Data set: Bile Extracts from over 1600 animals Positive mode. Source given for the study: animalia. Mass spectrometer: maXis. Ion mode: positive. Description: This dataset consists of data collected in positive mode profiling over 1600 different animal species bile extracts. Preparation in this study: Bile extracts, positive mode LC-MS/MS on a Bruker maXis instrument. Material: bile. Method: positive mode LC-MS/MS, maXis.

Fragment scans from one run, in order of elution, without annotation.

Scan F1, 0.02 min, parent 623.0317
125.9920 -> I=5, 269.9407 -> I=6, 287.9521 -> I=5, 289.9418 -> I=6, 290.9304 -> I=6, 292.9255 -> I=4, 329.9625 -> I=5, 331.9552 -> I=14, 333.9449 -> I=6, 351.9619 -> I=10, 352.9474 -> I=4, 353.9583 -> I=7, 373.9591 -> I=5, 393.9704 -> I=24, 395.9659 -> I=5, 411.9854 -> I=6, 413.9763 -> I=16, 415.9707 -> I=14, 455.9851 -> I=21, 457.9842 -> I=8, 475.9918 -> I=24, 477.9886 -> I=42, 478.9939 -> I=5, 540.0079 -> I=100, 541.0166 -> I=15, 558.0170 -> I=39, 559.0135 -> I=5, 623.0321 -> I=92

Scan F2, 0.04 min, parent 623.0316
247.9365 -> I=4, 269.9391 -> I=5, 287.9486 -> I=7, 289.9413 -> I=7, 291.9393 -> I=4, 309.9571 -> I=3, 329.9555 -> I=4, 331.9522 -> I=14, 333.9514 -> I=4, 351.9526 -> I=6, 352.9427 -> I=4, 353.9502 -> I=4, 373.9624 -> I=4, 391.9730 -> I=4, 393.9706 -> I=22, 395.9675 -> I=6, 413.9751 -> I=16, 415.9730 -> I=13, 455.9891 -> I=20, 457.9860 -> I=7, 475.9921 -> I=24, 477.9887 -> I=37, 478.9816 -> I=4, 540.0067 -> I=100, 541.0063 -> I=12, 558.0145 -> I=31, 559.0167 -> I=4, 623.0322 -> I=86

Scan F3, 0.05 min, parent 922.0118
301.1336 -> I=6, 645.0239 -> I=5, 678.0308 -> I=6, 922.0157 -> I=100

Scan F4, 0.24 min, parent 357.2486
110.0789 -> I=4, 124.0745 -> I=14, 125.0802 -> I=5, 126.0909 -> I=5, 130.0893 -> I=4, 142.0891 -> I=19, 152.0743 -> I=7, 168.0570 -> I=4, 168.0906 -> I=12, 169.0985 -> I=4, 170.0803 -> I=6, 173.1295 -> I=5, 179.1203 -> I=12, 181.1283 -> I=4, 185.9646 -> I=6, 191.0811 -> I=4, 206.1325 -> I=5, 207.1109 -> I=6, 224.1414 -> I=4, 226.1624 -> I=4, 229.1536 -> I=34, 230.1491 -> I=4, 242.0768 -> I=4, 242.1145 -> I=4, 242.1487 -> I=14, 245.1308 -> I=4, 270.1824 -> I=12, 357.2480 -> I=100

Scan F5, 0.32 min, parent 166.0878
95.0528 -> I=6, 103.0560 -> I=84, 104.0621 -> I=7, 118.0552 -> I=3, 120.0497 -> I=10, 120.0824 -> I=100, 121.0865 -> I=7, 125.0535 -> I=4, 126.0599 -> I=5, 149.0253 -> I=5

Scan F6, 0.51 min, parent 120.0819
102.0458 -> I=8, 103.0558 -> I=100, 104.0590 -> I=13, 118.0613 -> I=9, 120.0836 -> I=36

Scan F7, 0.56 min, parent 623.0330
269.9368 -> I=5, 287.9488 -> I=5, 289.9440 -> I=9, 290.9326 -> I=6, 309.9486 -> I=5, 311.9473 -> I=4, 329.9563 -> I=6, 331.9530 -> I=16, 333.9501 -> I=4, 351.9638 -> I=10, 352.9469 -> I=5, 353.9566 -> I=5, 373.9594 -> I=4, 391.9763 -> I=5, 393.9727 -> I=25, 395.9679 -> I=6, 413.9778 -> I=16, 415.9688 -> I=15, 455.9888 -> I=25, 457.9779 -> I=5, 475.9953 -> I=24, 477.9889 -> I=43, 478.9837 -> I=4, 540.0074 -> I=100, 541.0135 -> I=13, 558.0181 -> I=34, 559.0159 -> I=5, 623.0341 -> I=89

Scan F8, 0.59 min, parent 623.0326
287.9457 -> I=5, 289.9417 -> I=6, 290.9317 -> I=5, 291.9406 -> I=6, 309.9530 -> I=5, 311.9479 -> I=5, 329.9601 -> I=6, 331.9530 -> I=15, 333.9505 -> I=5, 349.9675 -> I=4, 351.9591 -> I=10, 352.9440 -> I=4, 353.9554 -> I=6, 373.9606 -> I=6, 393.9702 -> I=23, 395.9699 -> I=6, 413.9751 -> I=20, 415.9744 -> I=17, 416.9579 -> I=5, 455.9860 -> I=23, 457.9828 -> I=8, 475.9912 -> I=22, 477.9875 -> I=39, 478.9939 -> I=5, 540.0057 -> I=100, 541.0117 -> I=12, 558.0173 -> I=34, 623.0335 -> I=90

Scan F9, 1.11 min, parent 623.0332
125.9926 -> I=5, 247.9345 -> I=4, 267.9449 -> I=4, 269.9396 -> I=4, 289.9328 -> I=5, 290.9295 -> I=5, 291.9397 -> I=4, 309.9510 -> I=5, 311.9459 -> I=4, 329.9596 -> I=6, 331.9522 -> I=16, 351.9593 -> I=6, 353.9566 -> I=8, 391.9769 -> I=4, 393.9699 -> I=19, 411.9767 -> I=4, 413.9752 -> I=18, 415.9730 -> I=14, 455.9874 -> I=23, 457.9815 -> I=7, 475.9948 -> I=27, 477.9877 -> I=40, 478.9960 -> I=4, 540.0051 -> I=100, 541.0103 -> I=13, 558.0175 -> I=33, 559.0231 -> I=5, 623.0320 -> I=85

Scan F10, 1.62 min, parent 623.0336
125.9929 -> I=4, 269.9361 -> I=4, 287.9501 -> I=5, 289.9455 -> I=7, 290.9277 -> I=5, 291.9350 -> I=5, 329.9593 -> I=7, 331.9529 -> I=13, 333.9490 -> I=4, 351.9614 -> I=10, 353.9532 -> I=4, 393.9700 -> I=29, 395.9672 -> I=5, 411.9794 -> I=4, 413.9729 -> I=17, 415.9735 -> I=17, 416.9614 -> I=4, 455.9856 -> I=20, 456.9899 -> I=4, 457.9795 -> I=7, 475.9923 -> I=27, 477.9905 -> I=43, 478.9933 -> I=6, 540.0051 -> I=100, 541.0120 -> I=14, 558.0164 -> I=35, 559.0195 -> I=4, 623.0326 -> I=88

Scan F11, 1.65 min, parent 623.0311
125.9918 -> I=5, 245.9388 -> I=5, 269.9375 -> I=4, 287.9521 -> I=5, 289.9427 -> I=8, 290.9322 -> I=5, 329.9583 -> I=4, 331.9522 -> I=14, 333.9514 -> I=5, 349.9651 -> I=4, 351.9630 -> I=10, 353.9577 -> I=5, 373.9655 -> I=4, 391.9733 -> I=5, 393.9698 -> I=23, 395.9703 -> I=4, 413.9772 -> I=19, 415.9748 -> I=17, 455.9896 -> I=23, 457.9859 -> I=6, 475.9934 -> I=26, 477.9893 -> I=41, 478.9893 -> I=5, 540.0056 -> I=100, 541.0045 -> I=11, 558.0193 -> I=33, 559.0217 -> I=4, 623.0320 -> I=90

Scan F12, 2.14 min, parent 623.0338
125.9937 -> I=6, 269.9384 -> I=8, 287.9492 -> I=4, 289.9446 -> I=11, 291.9346 -> I=6, 311.9483 -> I=5, 329.9599 -> I=6, 331.9538 -> I=15, 333.9521 -> I=5, 351.9622 -> I=11, 352.9426 -> I=4, 353.9607 -> I=7, 373.9650 -> I=6, 393.9719 -> I=30, 395.9643 -> I=4, 413.9785 -> I=18, 415.9760 -> I=14, 416.9615 -> I=4, 455.9889 -> I=23, 457.9844 -> I=8, 475.9933 -> I=26, 477.9900 -> I=41, 478.9861 -> I=5, 540.0079 -> I=100, 541.0101 -> I=12, 558.0185 -> I=32, 559.0153 -> I=5, 623.0320 -> I=91

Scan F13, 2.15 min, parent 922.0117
107.9681 -> I=5, 190.0494 -> I=5, 922.0081 -> I=100

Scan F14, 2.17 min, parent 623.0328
125.9935 -> I=5, 245.9343 -> I=4, 269.9373 -> I=4, 287.9429 -> I=5, 289.9429 -> I=7, 290.9266 -> I=4, 291.9447 -> I=4, 329.9561 -> I=4, 331.9549 -> I=13, 333.9477 -> I=4, 351.9592 -> I=10, 353.9558 -> I=5, 373.9577 -> I=5, 393.9709 -> I=23, 394.9754 -> I=4, 395.9682 -> I=6, 413.9764 -> I=16, 415.9713 -> I=14, 455.9881 -> I=20, 457.9893 -> I=5, 475.9917 -> I=21, 477.9889 -> I=41, 478.9848 -> I=4, 540.0061 -> I=100, 541.0046 -> I=10, 558.0158 -> I=33, 559.0176 -> I=4, 623.0339 -> I=88

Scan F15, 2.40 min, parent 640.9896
118.0842 -> I=16, 145.0581 -> I=14, 434.4331 -> I=14, 601.9174 -> I=19, 602.0302 -> I=100, 603.0283 -> I=14

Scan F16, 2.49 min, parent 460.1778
100.0734 -> I=6, 114.0140 -> I=6, 114.0690 -> I=100, 115.0768 -> I=11, 166.0465 -> I=5, 167.0198 -> I=4, 173.0937 -> I=6, 175.0835 -> I=4, 182.0839 -> I=8, 189.1040 -> I=5, 201.1254 -> I=6, 209.1330 -> I=4, 269.0989 -> I=7, 287.1055 -> I=13, 295.0239 -> I=4, 301.1349 -> I=5, 302.1188 -> I=5, 313.2151 -> I=6, 319.1203 -> I=7, 330.1536 -> I=5, 347.1245 -> I=28, 379.1745 -> I=5, 458.2668 -> I=5

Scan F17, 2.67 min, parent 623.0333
168.0022 -> I=4, 247.9319 -> I=5, 269.9353 -> I=4, 287.9464 -> I=5, 289.9443 -> I=9, 290.9312 -> I=4, 291.9385 -> I=5, 329.9580 -> I=4, 331.9542 -> I=13, 349.9672 -> I=4, 351.9579 -> I=12, 353.9581 -> I=6, 371.9727 -> I=4, 373.9658 -> I=5, 393.9706 -> I=24, 395.9543 -> I=5, 413.9778 -> I=14, 415.9736 -> I=14, 455.9880 -> I=23, 457.9817 -> I=8, 475.9935 -> I=26, 477.9897 -> I=44, 478.9688 -> I=4, 540.0059 -> I=100, 541.0033 -> I=11, 558.0186 -> I=34, 559.0159 -> I=6, 623.0320 -> I=91

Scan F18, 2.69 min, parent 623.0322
125.9924 -> I=4, 204.9734 -> I=5, 269.9386 -> I=7, 287.9503 -> I=7, 289.9450 -> I=5, 291.9330 -> I=6, 329.9573 -> I=4, 331.9525 -> I=11, 333.9497 -> I=4, 351.9615 -> I=9, 352.9522 -> I=4, 353.9606 -> I=5, 373.9635 -> I=5, 393.9709 -> I=28, 395.9713 -> I=4, 411.9794 -> I=5, 413.9775 -> I=17, 415.9724 -> I=12, 455.9836 -> I=21, 457.9818 -> I=6, 475.9919 -> I=25, 477.9885 -> I=40, 478.9824 -> I=5, 540.0068 -> I=100, 541.0121 -> I=11, 558.0168 -> I=35, 559.0197 -> I=5, 623.0344 -> I=89

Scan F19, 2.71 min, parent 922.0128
195.0305 -> I=3, 301.0056 -> I=7, 301.0712 -> I=100, 301.1334 -> I=5, 302.0792 -> I=19, 303.0539 -> I=5, 305.1137 -> I=4, 342.0977 -> I=3, 681.1879 -> I=4, 744.0481 -> I=3, 922.0056 -> I=59

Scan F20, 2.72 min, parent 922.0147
226.0247 -> I=5, 300.9831 -> I=4, 301.0321 -> I=9, 301.0744 -> I=50, 301.1370 -> I=10, 302.0623 -> I=7, 303.0209 -> I=4, 413.1084 -> I=4, 717.9127 -> I=4, 789.9961 -> I=6, 922.0056 -> I=100

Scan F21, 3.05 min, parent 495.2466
95.0892 -> I=4, 120.0794 -> I=4, 126.0238 -> I=10, 157.1029 -> I=4, 167.0887 -> I=5, 178.0634 -> I=4, 187.1150 -> I=7, 197.1348 -> I=7, 198.0801 -> I=5, 208.0300 -> I=5, 208.0639 -> I=14, 209.1231 -> I=8, 223.1625 -> I=4, 225.1303 -> I=5, 250.1768 -> I=7, 289.0901 -> I=5, 289.1986 -> I=4, 301.1259 -> I=5, 305.1246 -> I=5, 321.1600 -> I=6, 333.1999 -> I=6, 333.2237 -> I=7, 335.2404 -> I=5, 351.2336 -> I=5, 437.2398 -> I=29, 438.2476 -> I=10, 462.2547 -> I=4, 495.2406 -> I=100

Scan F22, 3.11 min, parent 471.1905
105.0329 -> I=25, 138.0586 -> I=26, 144.1003 -> I=27, 173.1230 -> I=31, 175.1312 -> I=33, 183.1014 -> I=27, 231.1057 -> I=27, 326.1239 -> I=26, 378.1516 -> I=25, 435.2247 -> I=100, 469.2536 -> I=26

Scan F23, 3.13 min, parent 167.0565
133.0155 -> I=61, 149.0433 -> I=40, 150.9597 -> I=37, 151.0259 -> I=100

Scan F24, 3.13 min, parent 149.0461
115.0079 -> I=94, 133.0163 -> I=100

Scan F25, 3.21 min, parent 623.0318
125.9941 -> I=4, 245.9348 -> I=4, 269.9396 -> I=7, 287.9483 -> I=7, 289.9422 -> I=11, 290.9243 -> I=4, 291.9420 -> I=4, 329.9619 -> I=6, 331.9544 -> I=15, 333.9483 -> I=4, 349.9647 -> I=4, 351.9619 -> I=12, 353.9563 -> I=6, 373.9646 -> I=6, 393.9697 -> I=25, 395.9716 -> I=7, 413.9782 -> I=19, 415.9729 -> I=16, 455.9915 -> I=22, 457.9798 -> I=6, 475.9955 -> I=30, 477.9913 -> I=43, 478.9841 -> I=7, 494.0080 -> I=4, 540.0073 -> I=100, 541.0107 -> I=12, 558.0190 -> I=39, 623.0322 -> I=98

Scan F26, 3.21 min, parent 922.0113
102.0446 -> I=4, 243.1111 -> I=7, 274.0891 -> I=5, 429.1489 -> I=5, 503.1261 -> I=6, 643.9877 -> I=8, 761.3052 -> I=5, 787.2919 -> I=5, 834.3673 -> I=5, 922.0150 -> I=100

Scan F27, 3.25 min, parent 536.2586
114.0675 -> I=14, 143.0768 -> I=6, 146.1015 -> I=6, 148.0046 -> I=100, 149.9903 -> I=5, 171.1164 -> I=5, 181.0570 -> I=8, 201.1205 -> I=9, 208.0695 -> I=5, 210.0602 -> I=6, 211.1389 -> I=6, 218.0948 -> I=6, 230.0473 -> I=7, 235.0809 -> I=7, 241.1608 -> I=5, 293.1846 -> I=6, 317.2128 -> I=6, 335.2428 -> I=6, 336.2361 -> I=6, 357.1582 -> I=5, 357.2088 -> I=16, 362.0749 -> I=5, 375.2266 -> I=13, 384.0612 -> I=5, 482.2408 -> I=16, 483.2302 -> I=11, 484.2440 -> I=7, 517.2980 -> I=6

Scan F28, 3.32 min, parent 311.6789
108.0070 -> I=10, 114.0682 -> I=6, 126.0227 -> I=100, 128.0128 -> I=12, 133.0681 -> I=7, 225.1665 -> I=7, 245.1582 -> I=6, 249.1703 -> I=6, 264.1336 -> I=16, 264.1907 -> I=8, 265.1765 -> I=6, 268.0818 -> I=8, 309.1190 -> I=8

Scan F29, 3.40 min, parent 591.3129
121.1066 -> I=4, 126.0587 -> I=3, 173.0518 -> I=4, 185.1751 -> I=4, 197.1369 -> I=5, 209.0785 -> I=5, 230.1425 -> I=3, 233.1436 -> I=4, 335.2474 -> I=4, 381.1019 -> I=4, 438.2152 -> I=4, 448.2741 -> I=5, 466.2616 -> I=16, 466.2945 -> I=21, 467.2886 -> I=9, 501.2151 -> I=3, 516.2186 -> I=3, 534.2247 -> I=5, 550.2152 -> I=5, 552.2173 -> I=5, 568.2198 -> I=17, 570.1228 -> I=3, 570.1922 -> I=5, 570.2424 -> I=8, 573.3097 -> I=6, 575.2914 -> I=5, 588.2188 -> I=4, 591.3106 -> I=100

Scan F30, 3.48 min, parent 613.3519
114.0571 -> I=7, 143.0850 -> I=8, 148.0075 -> I=7, 149.0272 -> I=6, 173.0609 -> I=9, 229.1567 -> I=100, 230.1550 -> I=24, 231.1673 -> I=12, 240.1258 -> I=7, 241.1267 -> I=9, 258.1414 -> I=46, 286.0802 -> I=7, 286.1456 -> I=56, 287.1401 -> I=10, 339.1916 -> I=6, 355.1971 -> I=6, 357.2123 -> I=20, 462.2665 -> I=6, 480.2176 -> I=10, 492.0495 -> I=7, 534.2082 -> I=6, 554.2148 -> I=7, 558.2304 -> I=8, 570.2078 -> I=7, 570.2388 -> I=7, 573.2858 -> I=6, 588.2303 -> I=8, 611.3173 -> I=6
